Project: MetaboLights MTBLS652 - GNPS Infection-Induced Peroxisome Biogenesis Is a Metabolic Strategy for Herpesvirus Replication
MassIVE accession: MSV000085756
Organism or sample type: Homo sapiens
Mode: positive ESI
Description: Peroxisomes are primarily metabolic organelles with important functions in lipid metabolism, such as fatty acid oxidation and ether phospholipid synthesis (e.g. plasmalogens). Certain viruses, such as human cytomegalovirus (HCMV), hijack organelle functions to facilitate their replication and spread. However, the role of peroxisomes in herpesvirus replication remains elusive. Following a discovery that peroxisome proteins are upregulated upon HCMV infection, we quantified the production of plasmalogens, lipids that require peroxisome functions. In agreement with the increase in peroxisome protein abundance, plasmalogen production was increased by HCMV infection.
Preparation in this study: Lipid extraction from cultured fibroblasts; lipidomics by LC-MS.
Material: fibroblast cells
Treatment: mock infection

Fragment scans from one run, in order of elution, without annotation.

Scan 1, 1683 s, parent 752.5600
294.216 ; intensité 11.7 | 361.113 ; intensité 15.2 | 392.133 ; intensité 100.0 | 734.274 ; intensité 7.8

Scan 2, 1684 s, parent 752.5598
294.177 ; intensité 12.0 | 361.126 ; intensité 15.9 | 392.110 ; intensité 100.0 | 734.249 ; intensité 8.1

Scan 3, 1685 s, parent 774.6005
414.209 ; intensité 11.7 | 463.237 ; intensité 4.3 | 478.098 ; intensité 3.3 | 490.195 ; intensité 19.4 | 492.197 ; intensité 15.6 | 504.184 ; intensité 25.0 | 506.284 ; intensité 3.1 | 510.181 ; intensité 21.3 | 518.406 ; intensité 4.0 | 522.090 ; intensité 5.0 | 524.036 ; intensité 8.4 | 591.351 ; intensité 7.6 | 630.416 ; intensité 4.7 | 631.324 ; intensité 8.5 | 632.230 ; intensité 31.6 | 632.767 ; intensité 7.3 | 633.409 ; intensité 9.7 | 730.594 ; intensité 5.1 | 731.182 ; intensité 100.0

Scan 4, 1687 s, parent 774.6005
461.426 ; intensité 3.5 | 463.090 ; intensité 9.3 | 481.197 ; intensité 3.3 | 490.306 ; intensité 6.4 | 492.188 ; intensité 25.5 | 504.193 ; intensité 39.1 | 505.987 ; intensité 4.3 | 508.314 ; intensité 4.1 | 509.235 ; intensité 5.4 | 510.132 ; intensité 39.0 | 524.340 ; intensité 8.2 | 591.203 ; intensité 7.7 | 630.296 ; intensité 5.9 | 631.370 ; intensité 11.4 | 632.329 ; intensité 41.3 | 633.276 ; intensité 11.1 | 651.510 ; intensité 5.0 | 731.167 ; intensité 100.0

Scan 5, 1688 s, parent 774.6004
390.285 ; intensité 3.4 | 414.086 ; intensité 3.1 | 481.232 ; intensité 6.4 | 489.933 ; intensité 3.3 | 490.482 ; intensité 6.0 | 491.988 ; intensité 11.2 | 504.163 ; intensité 40.6 | 505.364 ; intensité 3.1 | 506.135 ; intensité 5.1 | 510.071 ; intensité 28.5 | 521.851 ; intensité 4.6 | 523.926 ; intensité 9.3 | 591.232 ; intensité 4.0 | 598.221 ; intensité 5.0 | 630.201 ; intensité 6.4 | 630.985 ; intensité 5.1 | 631.909 ; intensité 19.2 | 632.501 ; intensité 22.0 | 633.371 ; intensité 16.1 | 651.272 ; intensité 5.2 | 730.716 ; intensité 9.1 | 731.232 ; intensité 100.0

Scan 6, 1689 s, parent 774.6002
490.308 ; intensité 12.4 | 492.151 ; intensité 24.4 | 504.166 ; intensité 47.7 | 506.137 ; intensité 13.4 | 509.112 ; intensité 4.4 | 510.143 ; intensité 34.7 | 522.154 ; intensité 7.4 | 524.138 ; intensité 7.3 | 591.458 ; intensité 7.9 | 630.156 ; intensité 5.2 | 631.437 ; intensité 23.2 | 632.326 ; intensité 46.8 | 633.338 ; intensité 15.4 | 731.191 ; intensité 100.0

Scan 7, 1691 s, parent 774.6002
414.144 ; intensité 8.1 | 463.035 ; intensité 8.3 | 490.259 ; intensité 11.3 | 492.126 ; intensité 20.0 | 504.106 ; intensité 23.4 | 509.252 ; intensité 6.2 | 510.299 ; intensité 31.3 | 521.904 ; intensité 4.6 | 524.056 ; intensité 11.2 | 591.501 ; intensité 4.2 | 611.183 ; intensité 5.8 | 630.089 ; intensité 7.9 | 631.014 ; intensité 6.0 | 631.527 ; intensité 5.2 | 632.305 ; intensité 33.0 | 633.299 ; intensité 14.3 | 651.501 ; intensité 4.6 | 731.165 ; intensité 100.0 | 731.761 ; intensité 3.0

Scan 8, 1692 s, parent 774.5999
414.224 ; intensité 3.3 | 463.017 ; intensité 6.5 | 478.129 ; intensité 4.3 | 481.101 ; intensité 3.0 | 490.167 ; intensité 10.9 | 492.104 ; intensité 16.2 | 504.134 ; intensité 26.8 | 506.095 ; intensité 9.1 | 509.309 ; intensité 5.1 | 510.178 ; intensité 23.4 | 522.139 ; intensité 3.2 | 524.186 ; intensité 9.5 | 591.323 ; intensité 7.8 | 630.303 ; intensité 5.7 | 631.186 ; intensité 9.9 | 632.260 ; intensité 51.7 | 633.324 ; intensité 11.7 | 731.151 ; intensité 100.0

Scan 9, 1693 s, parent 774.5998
414.373 ; intensité 3.2 | 463.028 ; intensité 5.8 | 490.126 ; intensité 10.4 | 492.288 ; intensité 10.3 | 504.174 ; intensité 25.0 | 506.174 ; intensité 6.0 | 509.213 ; intensité 3.1 | 510.116 ; intensité 14.3 | 524.444 ; intensité 5.9 | 630.174 ; intensité 4.7 | 631.124 ; intensité 6.2 | 631.624 ; intensité 4.8 | 632.347 ; intensité 27.6 | 633.367 ; intensité 12.0 | 731.162 ; intensité 100.0

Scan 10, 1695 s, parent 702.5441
266.185 ; intensité 11.8 | 313.148 ; intensité 5.5 | 339.129 ; intensité 21.0 | 364.111 ; intensité 100.0 | 390.118 ; intensité 38.0 | 392.149 ; intensité 4.8 | 684.251 ; intensité 10.9

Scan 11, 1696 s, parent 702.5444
266.169 ; intensité 11.5 | 313.124 ; intensité 5.0 | 339.122 ; intensité 21.4 | 364.102 ; intensité 100.0 | 390.116 ; intensité 37.9 | 392.122 ; intensité 4.6 | 684.239 ; intensité 10.2

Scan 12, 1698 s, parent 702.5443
266.185 ; intensité 11.9 | 313.151 ; intensité 4.9 | 339.152 ; intensité 21.1 | 364.112 ; intensité 100.0 | 390.093 ; intensité 37.5 | 392.127 ; intensité 4.5 | 684.258 ; intensité 10.0
